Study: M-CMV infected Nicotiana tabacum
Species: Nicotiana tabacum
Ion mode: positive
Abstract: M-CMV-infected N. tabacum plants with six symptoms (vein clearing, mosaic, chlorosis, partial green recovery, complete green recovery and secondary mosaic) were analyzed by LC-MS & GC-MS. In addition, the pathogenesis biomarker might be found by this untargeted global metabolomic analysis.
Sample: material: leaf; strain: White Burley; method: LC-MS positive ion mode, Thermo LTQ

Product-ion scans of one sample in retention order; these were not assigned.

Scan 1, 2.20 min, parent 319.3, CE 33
m/z | 277.2 | 278.3 | 284.2 | 285.2 | 301.2 | 302.1 | 303.2
Relative intensity | 100 | 15 | 45 | 8 | 18 | 43 | 7

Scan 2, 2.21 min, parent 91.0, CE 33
m/z | 61.9 | 71.9 | 91.0
Relative intensity | 1 | 1 | 100

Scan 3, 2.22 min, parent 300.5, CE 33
m/z | 122.9 | 143.0 | 193.2 | 202.0 | 216.2 | 230.0 | 234.2 | 250.4 | 272.3 | 283.2
Relative intensity | 5 | 5 | 95 | 8 | 10 | 8 | 13 | 100 | 18 | 6

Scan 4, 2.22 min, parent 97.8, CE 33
m/z | 55.0 | 68.9 | 98.0
Relative intensity | 1 | 3 | 100

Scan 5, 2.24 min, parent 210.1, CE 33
m/z | 191.2 | 192.1 | 193.1
Relative intensity | 38 | 100 | 46

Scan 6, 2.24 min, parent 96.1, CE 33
m/z | 94.9 | 95.9
Relative intensity | 100 | 39

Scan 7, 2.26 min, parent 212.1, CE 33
m/z | 192.1 | 193.2 | 194.0 | 195.0
Relative intensity | 24 | 100 | 52 | 6

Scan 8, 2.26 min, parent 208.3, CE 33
m/z | 190.0 | 191.0 | 192.1
Relative intensity | 29 | 100 | 64

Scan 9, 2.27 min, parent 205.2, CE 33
m/z | 187.9
Relative intensity | 100

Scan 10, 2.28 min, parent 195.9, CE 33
m/z | 163.1 | 163.8 | 177.0 | 178.0 | 181.6
Relative intensity | 20 | 100 | 5 | 6 | 6

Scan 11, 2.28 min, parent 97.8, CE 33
m/z | 55.9 | 68.9 | 78.9 | 97.8
Relative intensity | 1 | 3 | 1 | 100

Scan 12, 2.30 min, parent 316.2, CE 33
m/z | 101.9 | 123.0 | 128.0 | 184.2 | 255.2
Relative intensity | 100 | 29 | 5 | 9 | 4

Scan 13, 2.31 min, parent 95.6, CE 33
m/z | 67.9 | 95.8
Relative intensity | 1 | 100

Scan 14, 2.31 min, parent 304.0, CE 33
m/z | 199.1 | 286.3 | 287.0
Relative intensity | 24 | 23 | 100

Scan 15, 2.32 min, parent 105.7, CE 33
m/z | 72.9 | 86.8 | 87.9 | 88.9 | 106.0
Relative intensity | 4 | 4 | 6 | 5 | 100

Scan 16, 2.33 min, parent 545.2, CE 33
m/z | 330.3 | 348.2 | 365.6 | 366.2 | 492.0 | 528.0
Relative intensity | 31 | 29 | 14 | 100 | 5 | 73

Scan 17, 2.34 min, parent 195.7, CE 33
m/z | 163.1 | 163.9 | 177.1 | 178.0
Relative intensity | 20 | 100 | 6 | 6

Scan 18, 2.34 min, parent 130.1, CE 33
m/z | 74.0 | 130.1
Relative intensity | 3 | 100

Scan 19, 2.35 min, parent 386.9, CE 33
m/z | 174.1 | 190.1 | 322.8 | 349.6 | 351.9
Relative intensity | 19 | 32 | 15 | 4 | 100

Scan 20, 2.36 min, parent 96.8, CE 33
m/z | 95.8 | 96.9
Relative intensity | 72 | 100

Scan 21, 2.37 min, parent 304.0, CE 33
m/z | 199.2 | 285.8 | 286.8
Relative intensity | 19 | 7 | 100

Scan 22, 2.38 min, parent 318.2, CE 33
m/z | 121.0 | 179.0 | 180.1 | 187.0 | 204.9 | 229.1 | 247.2 | 264.4 | 265.0 | 300.4 | 301.1
Relative intensity | 4 | 5 | 6 | 15 | 76 | 34 | 63 | 8 | 100 | 11 | 70

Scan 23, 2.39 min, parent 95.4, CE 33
m/z | 67.0
Relative intensity | 100

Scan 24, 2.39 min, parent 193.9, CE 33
m/z | 116.9 | 161.1 | 162.0 | 174.9 | 176.8
Relative intensity | 5 | 5 | 21 | 6 | 100

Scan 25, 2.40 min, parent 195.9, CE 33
m/z | 162.9 | 163.9 | 177.2 | 178.1 | 181.6
Relative intensity | 11 | 100 | 4 | 4 | 5

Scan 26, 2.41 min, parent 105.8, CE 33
m/z | 59.9 | 73.0 | 76.9 | 86.9 | 87.8 | 88.9 | 105.9
Relative intensity | 3 | 3 | 1 | 7 | 8 | 5 | 100

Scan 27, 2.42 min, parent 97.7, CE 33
m/z | 69.0 | 78.9 | 98.0
Relative intensity | 3 | 1 | 100

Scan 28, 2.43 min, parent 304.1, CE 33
m/z | 199.1 | 286.9
Relative intensity | 16 | 100

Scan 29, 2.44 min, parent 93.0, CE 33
m/z | 74.9 | 92.8
Relative intensity | 2 | 100

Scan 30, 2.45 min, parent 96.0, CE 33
m/z | 67.0 | 67.9 | 77.0 | 79.0 | 95.8
Relative intensity | 1 | 1 | 1 | 1 | 100

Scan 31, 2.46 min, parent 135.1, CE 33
m/z | 88.9 | 106.9 | 135.1
Relative intensity | 100 | 5 | 46

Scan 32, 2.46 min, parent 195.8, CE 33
m/z | 163.8 | 177.0
Relative intensity | 100 | 4

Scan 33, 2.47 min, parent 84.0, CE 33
m/z | 83.1 | 83.9
Relative intensity | 6 | 100

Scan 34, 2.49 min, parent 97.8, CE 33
m/z | 69.0 | 97.9
Relative intensity | 3 | 100

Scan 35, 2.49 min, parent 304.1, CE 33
m/z | 199.2 | 225.1 | 285.7 | 286.8
Relative intensity | 18 | 5 | 5 | 100

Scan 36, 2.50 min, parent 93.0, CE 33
m/z | 61.0 | 64.0 | 91.2 | 93.0
Relative intensity | 1 | 1 | 2 | 100

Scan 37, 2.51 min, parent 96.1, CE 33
m/z | 94.9 | 95.9
Relative intensity | 70 | 100

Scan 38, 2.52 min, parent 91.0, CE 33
m/z | 89.9 | 90.9
Relative intensity | 100 | 64

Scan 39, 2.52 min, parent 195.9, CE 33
m/z | 163.2 | 163.9 | 181.9
Relative intensity | 17 | 100 | 4

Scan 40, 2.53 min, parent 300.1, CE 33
m/z | 283.2
Relative intensity | 100

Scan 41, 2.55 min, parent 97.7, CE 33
m/z | 68.9 | 97.8
Relative intensity | 4 | 100

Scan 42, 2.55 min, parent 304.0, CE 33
m/z | 199.1 | 286.3 | 287.0
Relative intensity | 23 | 20 | 100

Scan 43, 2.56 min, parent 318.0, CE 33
m/z | 139.0 | 180.1 | 300.1 | 300.9
Relative intensity | 100 | 6 | 10 | 41

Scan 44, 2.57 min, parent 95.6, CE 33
m/z | 63.0 | 67.0 | 95.8
Relative intensity | 1 | 1 | 100

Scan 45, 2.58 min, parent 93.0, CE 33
m/z | 60.9 | 93.0
Relative intensity | 3 | 100

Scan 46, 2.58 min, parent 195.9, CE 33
m/z | 163.2 | 163.9 | 181.6
Relative intensity | 14 | 100 | 5

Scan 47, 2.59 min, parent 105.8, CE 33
m/z | 72.9 | 76.9 | 86.8 | 88.0 | 88.8 | 106.0
Relative intensity | 3 | 1 | 4 | 8 | 3 | 100

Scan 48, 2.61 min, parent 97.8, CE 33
m/z | 55.0 | 66.9 | 68.9 | 70.0 | 79.0 | 97.8
Relative intensity | 1 | 1 | 2 | 1 | 1 | 100

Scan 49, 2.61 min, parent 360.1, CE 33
m/z | 163.0 | 180.3 | 181.0 | 198.0 | 325.1
Relative intensity | 76 | 9 | 100 | 7 | 9

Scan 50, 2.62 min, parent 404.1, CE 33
m/z | 180.1 | 207.1 | 225.1 | 386.6
Relative intensity | 4 | 21 | 100 | 4

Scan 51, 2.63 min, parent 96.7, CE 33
m/z | 95.9 | 96.8
Relative intensity | 82 | 100
